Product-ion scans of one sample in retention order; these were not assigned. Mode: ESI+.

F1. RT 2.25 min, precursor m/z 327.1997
(327.197, 100) (325.209, 27) (325.179, 22) (310.167, 18) (309.138, 20)
(306.177, 17) (303.184, 19) (303.092, 16) (289.119, 21) (285.287, 26)
(285.188, 17) (268.057, 25) (251.163, 27) (243.047, 18) (241.099, 16)
(240.157, 17) (240.134, 21) (239.145, 21) (239.020, 23) (229.154, 16)
(215.139, 19) (207.013, 26) (197.138, 25) (191.000, 23) (177.113, 55)
(152.977, 22) (133.087, 89) (99.983, 23)

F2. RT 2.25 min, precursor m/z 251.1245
(251.122, 100) (245.965, 9) (245.107, 7) (232.217, 11) (229.996, 19)
(227.953, 14) (227.036, 14) (214.058, 16) (209.196, 6) (207.053, 8)
(205.969, 7) (175.977, 12) (169.068, 12) (159.085, 20)

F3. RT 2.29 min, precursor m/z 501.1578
(501.162, 100) (484.277, 17) (471.037, 11) (441.157, 13) (423.144, 26)
(413.128, 8) (388.145, 24) (373.027, 11) (371.087, 10) (344.130, 25)
(331.210, 35) (328.661, 7) (304.046, 12) (288.136, 29) (287.990, 10)
(277.102, 11) (269.233, 21) (256.084, 19) (243.060, 15) (210.019, 12)
(207.061, 18) (177.114, 16) (162.066, 12) (117.076, 23) (95.073, 21)

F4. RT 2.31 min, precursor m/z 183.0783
(183.079, 100) (179.978, 15) (170.118, 10) (167.010, 13) (165.057, 18)
(161.064, 16) (160.976, 12) (159.969, 53) (155.073, 29) (150.989, 19)
(143.990, 15) (141.959, 29) (136.080, 6) (131.970, 10) (116.002, 22)
(113.966, 19) (97.947, 5) (89.058, 18)

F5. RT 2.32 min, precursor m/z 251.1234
(251.124, 100) (233.073, 10) (224.976, 7) (223.054, 11) (215.182, 12)
(200.208, 17) (200.051, 16) (193.086, 14) (188.073, 21) (153.880, 19)
(129.100, 17) (113.961, 19) (89.056, 24)

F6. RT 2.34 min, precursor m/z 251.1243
(251.122, 100) (233.136, 18) (232.107, 14) (229.060, 16) (227.134, 22)
(227.094, 12) (226.927, 20) (224.006, 8) (200.033, 13) (195.097, 10)
(174.013, 16) (161.078, 22) (153.095, 18) (139.115, 21) (139.052, 12)
(130.067, 24)

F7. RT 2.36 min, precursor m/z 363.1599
(363.159, 100) (361.181, 10) (357.238, 14) (339.205, 11) (335.210, 19)
(325.200, 11) (321.213, 14) (319.158, 10) (305.160, 14) (281.044, 12)
(272.115, 21) (261.102, 12) (227.110, 15) (211.962, 13) (177.039, 15)
(167.075, 10) (163.081, 16) (145.054, 23) (86.099, 15) (81.959, 19)

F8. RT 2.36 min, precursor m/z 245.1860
(245.183, 100) (223.197, 9) (212.139, 11) (205.058, 8) (198.122, 10)
(173.085, 6) (133.101, 12) (132.100, 10) (86.095, 14)

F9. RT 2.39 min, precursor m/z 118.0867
(118.088, 100) (117.051, 16)

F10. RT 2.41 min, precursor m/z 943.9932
(944.003, 100) (941.246, 5) (923.018, 4) (901.999, 3) (806.182, 9)
(778.714, 5) (721.007, 7) (669.430, 4) (657.996, 5) (607.009, 4)
(601.444, 5) (589.002, 6) (585.052, 4) (548.954, 3) (513.068, 10)
(503.211, 5) (497.898, 7) (495.010, 9) (480.968, 14) (459.133, 5)
(435.066, 4) (417.078, 5) (405.202, 6) (400.019, 8) (280.956, 8)
(257.138, 10) (253.088, 8) (145.885, 2)

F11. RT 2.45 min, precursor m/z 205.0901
(205.088, 100) (196.017, 21) (189.045, 8) (188.073, 34) (188.043, 9)
(184.086, 30) (183.081, 68) (161.064, 19)

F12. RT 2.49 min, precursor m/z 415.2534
(415.257, 100) (407.236, 15) (400.181, 14) (390.244, 13) (371.131, 15)
(368.207, 16) (341.194, 14) (340.965, 20) (327.193, 14) (323.170, 12)
(315.168, 16) (315.147, 15) (313.372, 18) (311.194, 21) (295.077, 13)
(253.137, 15) (250.102, 17) (242.112, 15) (229.093, 19) (227.170, 21)
(221.139, 34) (219.075, 18) (199.173, 17) (178.112, 20) (134.095, 19)
(133.084, 13) (113.064, 23) (110.071, 18)

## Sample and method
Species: Homo sapiens
Instrument: maXis
Preparation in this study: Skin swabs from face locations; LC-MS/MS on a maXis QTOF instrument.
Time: day 14, 84 hours after use
Treatment: Colgate facial cleanser
Material: facial skin swab
Project: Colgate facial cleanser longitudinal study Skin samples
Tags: Facial cleanser, skin, temporal
